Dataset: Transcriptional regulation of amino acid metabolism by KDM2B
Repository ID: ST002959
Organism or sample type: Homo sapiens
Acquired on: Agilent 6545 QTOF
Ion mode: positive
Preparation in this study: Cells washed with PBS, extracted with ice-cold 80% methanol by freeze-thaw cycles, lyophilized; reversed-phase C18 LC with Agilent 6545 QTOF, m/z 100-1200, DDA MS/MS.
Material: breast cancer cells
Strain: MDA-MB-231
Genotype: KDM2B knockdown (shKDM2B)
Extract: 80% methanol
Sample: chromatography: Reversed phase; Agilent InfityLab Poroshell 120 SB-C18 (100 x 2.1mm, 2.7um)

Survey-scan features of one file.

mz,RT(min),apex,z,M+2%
407.0424,1.79,1.2e6,1,-
230.9894,1.79,7.2e5,-,-
157.0129,1.79,6.6e5,-,-
111.0077,1.79,5.9e5,-,-
429.0248,1.79,5.2e5,1,-
291.9500,1.79,4.3e5,-,-
238.0915,1.79,3.8e5,-,-
509.0055,1.79,2.8e5,1,-
422.0357,1.79,2.8e5,-,-
464.3733,1.79,2.3e5,1,-
366.0959,1.79,2.2e5,-,-
258.9797,1.79,2.2e5,-,-
276.9860,1.79,2.1e5,-,-
302.1340,1.79,1.9e5,-,-
382.1267,1.79,1.9e5,-,-
252.9710,1.79,1.7e5,-,-
248.1488,1.80,7.8e5,-,-
344.0901,1.80,7.0e5,1,-
529.9832,1.80,5.7e5,-,-
292.9586,1.80,1.7e5,-,-
98.9844,1.83,1.6e6,-,-
175.0894,1.83,1.4e6,-,-
304.1132,1.83,5.4e5,1,-
291.0814,1.83,5.2e5,-,-
245.0763,1.83,3.9e5,-,-
118.9790,1.83,2.1e5,-,-
200.9318,1.83,1.8e5,-,-
326.0948,1.83,1.7e5,-,-
436.1489,1.84,8.3e5,1,-
606.9178,1.84,6.1e5,1,-
119.0855,1.84,4.3e5,-,-
483.9917,1.84,2.9e5,1,-
246.1442,1.84,2.3e5,-,-
191.1458,1.84,2.2e5,-,-
297.0841,1.84,1.9e5,-,-
134.0599,1.85,7.6e5,-,-
164.9841,1.85,7.5e5,-,-
196.0772,1.85,6.5e5,-,-
154.0859,1.85,6.2e5,-,-
233.1125,1.85,2.9e5,-,-
223.0742,1.85,2.8e5,-,-
209.0963,1.85,2.3e5,-,-
186.0756,1.85,2.3e5,-,-
592.9401,1.85,2.1e5,-,-
514.1077,1.86,4.4e5,1,-
202.1796,1.86,4.4e5,-,-
134.9963,1.86,4.3e5,-,-
120.9808,1.86,3.9e5,-,-
136.9528,1.86,2.6e5,-,-
524.0622,1.86,1.9e5,-,-
278.5715,1.87,4.3e5,2,-
158.1537,1.87,3.6e5,-,-
337.1592,1.88,3.3e5,-,-
167.9714,1.88,2.1e5,-,-
198.2085,1.90,6.4e5,2,-
256.0811,1.90,2.6e5,-,-
500.1179,1.90,2.3e5,-,-
238.0704,1.90,2.0e5,-,-
111.0441,1.90,1.8e5,-,-
209.1387,1.91,6.4e5,2,-
186.0579,1.91,3.5e5,-,-
417.2700,1.91,3.1e5,1,-
148.0601,1.92,4.0e5,-,-
290.1337,1.92,1.8e5,-,-
412.1803,1.92,1.7e5,-,-
250.0376,1.93,1.2e6,1,5
334.0497,1.93,5.4e5,-,-
246.1443,1.93,3.6e5,-,-
107.0705,1.93,3.5e5,-,-
232.0121,1.93,3.2e5,-,-
423.1172,1.93,2.8e5,-,-
358.0083,1.93,1.9e5,-,-
303.0554,1.94,7.7e5,-,-
260.9926,1.94,7.0e5,-,-
410.1160,1.94,5.2e5,1,-
124.0968,1.94,4.9e5,-,-
168.0053,1.94,4.7e5,-,-
343.0439,1.94,3.1e5,-,-
539.1594,1.94,2.2e5,-,-
360.1389,1.94,2.2e5,-,-
272.0192,1.94,2.2e5,-,-
262.0008,1.94,2.0e5,-,-
92.0710,1.94,2.0e5,-,-
274.9716,1.94,1.8e5,-,-
420.1966,1.94,1.7e5,-,-
229.9741,1.95,8.1e5,1,-
797.2451,1.95,5.2e5,1,12
204.1337,1.95,4.6e5,-,-
359.0169,1.95,3.9e5,1,-
361.1703,1.95,1.8e5,-,-
442.0541,1.95,1.7e5,-,-
175.1071,1.96,1.4e6,1,-
96.0423,1.96,9.4e5,-,-
174.0134,1.96,5.8e5,-,-
139.0498,1.96,5.5e5,-,-
315.0111,1.96,1.7e5,-,-
104.1071,1.98,7.5e5,-,-
440.0967,1.98,6.5e5,1,-
446.0831,1.99,1.1e6,1,-
178.0856,1.99,2.7e5,-,-
106.0864,1.99,2.3e5,-,-
197.0053,1.99,1.9e5,-,-
338.8731,1.99,1.9e5,3,-
241.1541,1.99,1.8e5,-,-
184.0576,2.00,9.4e5,-,-
144.0652,2.00,5.3e5,-,-
205.0636,2.01,2.0e5,-,-
207.1333,2.01,1.7e5,-,-
297.1074,2.02,4.3e5,-,-
323.0902,2.02,2.7e5,-,-
348.0696,2.02,2.1e5,-,-
241.1151,2.03,3.8e5,-,-
248.1487,2.03,3.6e5,-,-
380.1115,2.03,3.2e5,-,-
269.1604,2.05,5.9e5,1,-
181.9866,2.05,5.2e5,-,-
181.0524,2.05,2.4e5,-,-
294.1810,2.05,2.3e5,-,-
283.1281,2.05,1.8e5,-,-
326.0558,2.06,6.9e5,2,-
334.0423,2.06,6.6e5,2,-
155.0811,2.06,5.7e5,-,-
666.0675,2.06,3.7e5,-,-
408.1968,2.07,1.3e6,1,-
184.0727,2.07,6.0e5,-,-
919.2329,2.07,5.6e5,2,-
340.0802,2.07,5.1e5,-,-
125.0709,2.07,3.6e5,-,-
667.0763,2.07,3.6e5,1,37
324.0857,2.07,3.5e5,-,-
306.1298,2.07,3.3e5,-,-
587.0358,2.07,3.1e5,2,-
310.0857,2.07,3.0e5,-,-
602.1845,2.07,2.8e5,1,-
651.1094,2.07,2.6e5,1,-
632.1325,2.07,1.7e5,1,-
148.0601,2.08,1.4e6,-,-
338.1006,2.08,1.1e6,-,-
228.0263,2.08,1.0e6,1,10
312.1178,2.08,3.8e5,-,-
276.1183,2.08,3.7e5,-,-
639.6147,2.08,3.4e5,2,-
379.1340,2.08,3.2e5,-,-
335.0421,2.08,2.8e5,-,-
322.1056,2.08,2.7e5,-,-
484.1159,2.08,2.4e5,1,-
333.5375,2.08,2.2e5,-,-
237.0897,2.09,6.4e5,-,-
221.0947,2.09,3.5e5,-,-
251.1230,2.09,1.8e5,-,-
118.0862,2.10,1.1e6,-,-
153.0403,2.10,8.6e5,-,-
429.1176,2.10,8.5e5,2,-
232.0245,2.10,2.3e5,-,-
277.0849,2.12,8.5e5,1,-
295.0951,2.12,6.5e5,1,-
303.1843,2.12,4.6e5,-,-
194.1170,2.12,4.3e5,-,-
85.0288,2.12,3.2e5,-,-
362.1552,2.12,2.0e5,-,-
267.1447,2.13,1.6e6,-,-
348.1393,2.13,3.6e5,1,-
342.0727,2.13,2.5e5,-,-
301.0516,2.13,2.0e5,-,-
391.1157,2.13,1.7e5,-,-
426.1502,2.14,8.2e5,1,-
343.1964,2.14,2.2e5,-,-
121.0648,2.15,7.8e5,-,-
385.1361,2.15,4.7e5,1,-
109.0649,2.15,2.6e5,-,-
689.0763,2.15,2.2e5,1,-
265.1109,2.15,1.7e5,-,-
282.0052,2.16,3.9e5,-,-
220.0366,2.16,3.7e5,-,-
107.0491,2.16,3.1e5,-,-
227.1385,2.16,3.1e5,-,-
185.1641,2.17,6.3e5,-,-
266.0333,2.17,3.4e5,-,-
313.0232,2.17,2.6e5,-,-
459.1151,2.17,2.1e5,-,-
477.1454,2.18,5.8e5,1,10
226.0442,2.18,4.8e5,-,-
249.0532,2.18,3.6e5,-,-
241.1540,2.18,2.9e5,-,-
304.0656,2.18,2.6e5,-,-
189.1230,2.20,5.7e5,-,-
262.0374,2.20,4.6e5,1,-
326.1227,2.20,2.0e5,-,-
318.0546,2.21,6.5e5,1,-
248.0311,2.21,5.8e5,-,-
253.0846,2.21,4.2e5,-,-
280.0571,2.21,1.9e5,-,-
341.1307,2.21,1.9e5,-,-
207.0249,2.21,1.7e5,-,-
288.1949,2.22,2.9e5,-,-
290.1337,2.23,3.0e5,1,-
246.1441,2.23,2.8e5,-,-
221.0913,2.23,2.5e5,-,-
158.0961,2.23,2.0e5,-,-
247.1284,2.24,1.2e6,1,-
305.0969,2.24,1.0e6,1,-
260.1963,2.24,8.6e5,1,-
117.1023,2.24,4.9e5,-,-
90.0917,2.24,4.8e5,-,-
586.1544,2.24,2.8e5,1,-
133.0792,2.26,9.4e5,-,-
150.9686,2.26,9.2e5,-,-
84.9602,2.26,2.9e5,-,-
87.0808,2.26,2.4e5,-,-
148.0600,2.26,2.1e5,-,-
106.0500,2.26,1.9e5,-,-
86.0605,2.27,4.8e5,-,-
208.0634,2.27,2.8e5,-,-
405.1434,2.27,1.8e5,1,-
233.1488,2.29,3.7e5,-,-
193.9867,2.29,1.8e5,-,-
360.0830,2.32,5.0e5,-,-
177.1230,2.33,4.3e5,-,-
379.1038,2.33,2.0e5,2,-
352.1162,2.34,3.5e5,1,-
106.0864,2.34,1.9e5,-,-
90.0553,2.35,1.2e6,-,-
775.2110,2.35,1.1e6,1,14
219.1334,2.35,5.1e5,-,-
147.0762,2.35,3.7e5,-,-
436.2203,2.35,2.2e5,3,-
515.1102,2.36,4.4e5,1,-
259.0918,2.36,3.6e5,-,-
184.0727,2.36,3.0e5,-,-
260.1600,2.37,1.6e6,1,-
232.0263,2.37,3.8e5,-,-
129.0910,2.37,1.8e5,-,-
235.1684,2.37,1.8e5,-,-
578.4396,2.37,1.7e5,-,-
229.1175,2.37,1.7e5,-,-
233.1128,2.38,6.6e5,-,-
285.1780,2.38,6.4e5,-,-
115.0755,2.38,5.7e5,-,-
559.2639,2.38,2.6e5,2,-
639.0980,2.38,2.5e5,-,-
177.1596,2.38,2.4e5,-,-
91.0393,2.38,2.2e5,-,-
432.2374,2.38,2.0e5,-,-
363.1200,2.38,1.7e5,-,-
383.1122,2.40,9.1e5,-,-
216.0535,2.40,2.1e5,-,-
102.0551,2.41,8.9e5,-,-
407.1100,2.41,5.3e5,1,-
176.0654,2.41,5.0e5,-,-
423.1052,2.41,2.5e5,-,-
311.1228,2.43,1.0e6,1,-
104.1071,2.43,7.6e5,-,-
323.0903,2.44,2.6e5,-,-
191.1458,2.44,2.1e5,-,-
95.0858,2.44,1.7e5,-,-
258.1080,2.44,1.7e5,-,-
237.0902,2.45,4.2e5,-,-
464.3731,2.45,2.0e5,1,-
90.9481,2.45,1.9e5,-,-
162.9685,2.47,2.1e5,-,-
193.9869,2.47,2.1e5,-,-
102.1279,2.48,1.0e6,-,-
192.0319,2.48,2.1e5,-,-
113.0346,2.48,1.7e5,-,-
177.9555,2.49,2.1e5,-,-
210.1958,2.50,2.1e5,-,-
156.0651,2.50,1.7e5,-,-
180.1014,2.51,5.5e5,-,-
232.0262,2.52,5.5e5,-,-
220.0810,2.52,4.9e5,-,-
278.1237,2.52,3.9e5,-,-
176.0654,2.52,3.7e5,-,-
294.0568,2.52,2.0e5,-,-
285.1778,2.54,4.8e5,1,-
362.1131,2.54,3.1e5,-,-
297.0566,2.54,2.4e5,-,-
106.0864,2.54,1.9e5,-,-
351.1749,2.55,3.1e5,-,-
216.0535,2.55,3.1e5,-,-
363.1201,2.55,2.7e5,-,-
639.0972,2.55,2.2e5,1,-
447.2019,2.55,2.0e5,-,-
347.1483,2.55,1.9e5,-,-
578.2965,2.55,1.7e5,-,-
253.1175,2.56,6.2e5,-,-
177.1595,2.56,2.2e5,-,-
432.2375,2.56,1.9e5,-,-
281.0790,2.57,3.1e5,-,-
455.0885,2.57,2.2e5,-,-
255.0968,2.57,1.8e5,-,-
176.0372,2.58,4.4e5,-,-
362.1552,2.58,2.4e5,-,-
192.0861,2.59,5.1e5,-,-
267.1005,2.59,2.6e5,-,-
143.0811,2.60,2.7e5,-,-
371.6036,2.62,5.6e5,2,-
91.0393,2.62,2.1e5,-,-
102.9705,2.64,5.9e5,-,-
239.1018,2.64,2.7e5,-,-
180.0863,2.64,2.4e5,-,-
120.9808,2.65,5.0e5,-,-
167.9713,2.65,2.7e5,-,-
289.0480,2.65,2.6e5,1,-
106.0501,2.65,1.7e5,-,-
149.9607,2.66,5.3e5,-,-
113.0346,2.70,2.3e5,-,-
364.1166,2.70,2.1e5,1,-
295.0955,2.71,9.9e5,-,-
159.9689,2.72,1.8e5,-,-
90.0917,2.74,4.6e5,-,-
288.0646,2.75,2.4e5,-,-
402.0942,2.76,2.2e5,1,-
194.1169,2.78,3.2e5,-,-
304.1494,2.78,1.8e5,1,-
209.1258,2.81,5.7e5,2,-
417.2457,2.82,2.5e5,1,-
361.1715,2.82,1.7e5,1,-
223.9794,2.83,6.0e5,-,-
237.0860,2.83,2.0e5,-,-
107.0525,2.84,6.1e5,-,-
523.9967,2.84,2.2e5,-,-
160.0754,2.88,9.5e5,-,-
177.1018,2.88,6.1e5,-,-
313.1742,2.88,3.4e5,2,-
314.0909,2.88,1.9e5,1,-
221.0914,2.89,7.6e5,1,-
276.1434,2.89,6.9e5,1,-
104.1071,2.90,4.3e5,-,-
191.1388,2.92,4.8e5,-,-
249.0533,2.95,6.4e5,1,6
191.9716,2.95,1.7e5,-,-
291.0695,2.96,1.7e6,1,-
537.1690,2.96,1.4e6,1,4
559.1505,2.96,4.4e5,1,-
313.0942,2.96,2.4e5,-,-
340.1412,2.96,2.1e5,-,-
307.0436,2.96,1.7e5,-,-
362.0849,2.98,4.3e5,1,-
474.5635,2.98,4.1e5,3,-
552.1782,2.98,2.5e5,1,-
152.0565,2.99,1.0e6,-,-
306.0802,2.99,1.7e5,-,-
337.0800,3.02,7.2e5,1,-
307.0829,3.02,3.7e5,-,-
666.1315,3.02,2.2e5,1,6
251.0690,3.04,2.1e5,1,-
189.1229,3.07,5.6e5,-,-
119.0856,3.07,4.3e5,-,-
262.1641,3.07,3.4e5,1,-
247.1283,3.07,2.4e5,-,-
289.1633,3.07,1.7e5,3,-
162.0581,3.08,6.5e5,-,-
216.0298,3.08,4.5e5,-,-
239.1055,3.08,3.5e5,1,-
84.9602,3.08,3.2e5,-,-
362.1010,3.12,2.3e5,1,-
296.1235,3.13,3.4e5,1,-
244.6447,3.14,9.9e5,2,-
488.2819,3.14,2.4e5,1,-
253.1178,3.17,5.8e5,1,-
372.6519,3.18,1.7e5,-,-
164.0916,3.19,2.0e5,-,-
363.1325,3.19,1.8e5,1,-
373.2069,3.19,1.8e5,-,-
270.1442,3.21,3.5e5,1,-
330.0594,3.21,3.4e5,-,-
101.0600,3.21,3.1e5,-,-
152.0703,3.21,3.0e5,-,-
104.9635,3.23,5.2e5,-,-
469.1052,3.23,3.5e5,1,7
388.1767,3.23,2.5e5,2,-
181.9868,3.24,8.6e5,-,-
144.0653,3.24,6.1e5,-,-
328.1500,3.24,2.6e5,1,-
220.0633,3.25,1.7e5,-,-
204.0864,3.27,2.8e5,-,-
310.1389,3.28,1.7e6,1,1
189.1230,3.28,1.6e6,1,-
499.1159,3.28,7.5e5,1,8
193.9869,3.28,1.8e5,-,-
149.9608,3.29,3.6e5,-,-
200.0915,3.33,3.3e5,-,-
115.0390,3.33,2.7e5,-,-
408.1869,3.33,1.7e5,1,-
263.1594,3.34,2.4e5,-,-
218.1016,3.34,2.4e5,-,-
362.1550,3.34,1.8e5,1,-
100.1123,3.36,1.6e6,-,-
350.1005,3.36,9.5e5,1,4
283.1280,3.36,2.6e5,-,-
253.1177,3.38,8.5e5,1,-
194.1170,3.40,5.3e5,-,-
151.0963,3.41,1.3e6,-,-
168.1228,3.41,7.4e5,-,-
196.1541,3.41,6.0e5,-,-
215.0477,3.41,3.1e5,-,-
297.1073,3.42,1.2e6,1,2
217.1539,3.44,7.4e5,1,-
322.1868,3.44,5.4e5,1,-
180.0687,3.46,1.4e6,-,-
